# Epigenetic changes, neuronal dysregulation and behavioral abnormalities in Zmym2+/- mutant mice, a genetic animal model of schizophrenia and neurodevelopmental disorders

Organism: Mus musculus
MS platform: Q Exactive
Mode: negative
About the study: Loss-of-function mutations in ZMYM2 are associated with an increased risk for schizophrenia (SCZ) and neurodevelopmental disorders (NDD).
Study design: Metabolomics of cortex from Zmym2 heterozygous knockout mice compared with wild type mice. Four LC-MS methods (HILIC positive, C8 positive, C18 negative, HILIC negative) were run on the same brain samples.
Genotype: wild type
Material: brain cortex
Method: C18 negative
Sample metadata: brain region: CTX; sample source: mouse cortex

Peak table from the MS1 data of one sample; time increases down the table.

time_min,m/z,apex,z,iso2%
0.66,227.101,6.0e5,-,-
0.66,334.024,5.8e5,-,-
0.66,397.903,5.0e5,-,-
0.66,451.931,4.7e5,-,-
0.66,548.894,4.7e5,-,-
0.66,413.877,4.3e5,-,-
0.66,532.920,4.1e5,-,-
0.66,396.945,3.6e5,-,-
0.66,423.029,3.6e5,-,-
0.66,429.851,2.6e5,-,-
0.66,206.103,2.5e5,-,-
0.66,480.906,2.3e5,-,-
0.66,435.958,2.3e5,-,-
0.67,255.107,1.2e6,-,-
0.67,451.036,1.1e6,-,-
0.67,242.078,1.1e6,-,-
0.67,207.999,1.0e6,-,-
0.67,142.012,9.6e5,-,-
0.67,187.996,9.3e5,-,-
0.67,534.997,8.4e5,-,-
0.67,519.023,7.6e5,-,-
0.67,466.035,7.6e5,-,-
0.67,435.062,7.6e5,-,-
0.67,223.973,6.5e5,-,-
0.67,467.009,6.1e5,-,-
0.67,281.036,5.1e5,-,-
0.67,534.022,5.0e5,-,-
0.67,549.996,4.6e5,-,-
0.67,157.986,2.9e5,-,-
0.67,156.028,1.8e6,-,-
0.67,282.119,1.5e6,-,-
0.67,251.989,1.3e6,-,-
0.67,270.107,1.1e6,-,-
0.67,467.138,1.0e6,-,-
0.67,452.138,9.5e5,-,-
0.67,267.963,9.4e5,-,-
0.67,112.052,9.2e5,-,-
0.67,186.038,7.9e5,-,-
0.67,382.074,7.3e5,-,-
0.67,367.075,7.2e5,-,-
0.67,227.076,6.4e5,-,-
0.67,172.002,6.3e5,-,-
0.67,257.066,6.1e5,-,-
0.67,551.098,5.9e5,-,-
0.67,236.015,5.8e5,-,-
0.67,398.048,5.4e5,-,-
0.67,366.100,5.3e5,-,-
0.67,286.081,4.6e5,-,-
0.67,199.033,3.0e5,-,-
0.67,180.039,2.7e5,-,-
0.68,273.060,2.0e6,-,-
0.68,288.060,1.9e6,-,-
0.68,191.995,1.8e6,-,-
0.68,353.027,1.7e6,-,-
0.68,352.052,1.6e6,-,-
0.68,230.039,1.6e6,-,-
0.68,268.103,1.4e6,-,-
0.68,184.001,1.3e6,-,-
0.68,254.088,1.3e6,-,-
0.68,256.091,1.3e6,-,-
0.68,207.968,1.2e6,-,-
0.68,308.062,1.2e6,-,-
0.68,321.079,1.0e6,-,-
0.68,324.036,9.5e5,-,-
0.68,368.026,9.3e5,-,-
0.68,231.059,8.2e5,-,-
0.68,446.083,8.1e5,-,-
0.68,161.045,7.0e5,-,-
0.68,215.039,6.9e5,-,-
0.68,468.112,6.8e5,-,-
0.68,521.077,6.6e5,-,-
0.68,506.077,6.6e5,-,-
0.68,229.080,5.7e5,-,-
0.68,347.002,5.6e5,-,-
0.68,231.013,5.5e5,-,-
0.68,246.013,5.2e5,-,-
0.68,189.013,4.5e5,-,-
0.68,477.087,3.8e5,-,-
0.68,261.131,3.7e5,-,-
0.68,101.072,3.2e5,-,-
0.68,362.976,3.1e5,-,-
0.68,189.067,3.0e5,-,-
0.68,250.011,2.3e5,-,-
0.68,330.071,1.9e6,-,-
0.68,251.031,1.7e6,-,-
0.68,286.102,1.7e6,-,-
0.68,267.005,1.6e6,-,-
0.68,346.972,1.5e6,-,-
0.68,353.036,1.1e6,-,-
0.68,461.083,9.6e5,1,-
0.68,373.176,8.3e5,-,-
0.68,281.021,7.6e5,-,-
0.68,109.041,6.2e5,-,-
0.68,390.992,6.1e5,-,-
0.68,336.078,6.1e5,-,-
0.68,375.018,5.8e5,-,-
0.68,337.062,5.5e5,-,-
0.68,500.022,5.3e5,-,-
0.68,484.048,5.1e5,-,-
0.68,174.088,3.9e5,-,-
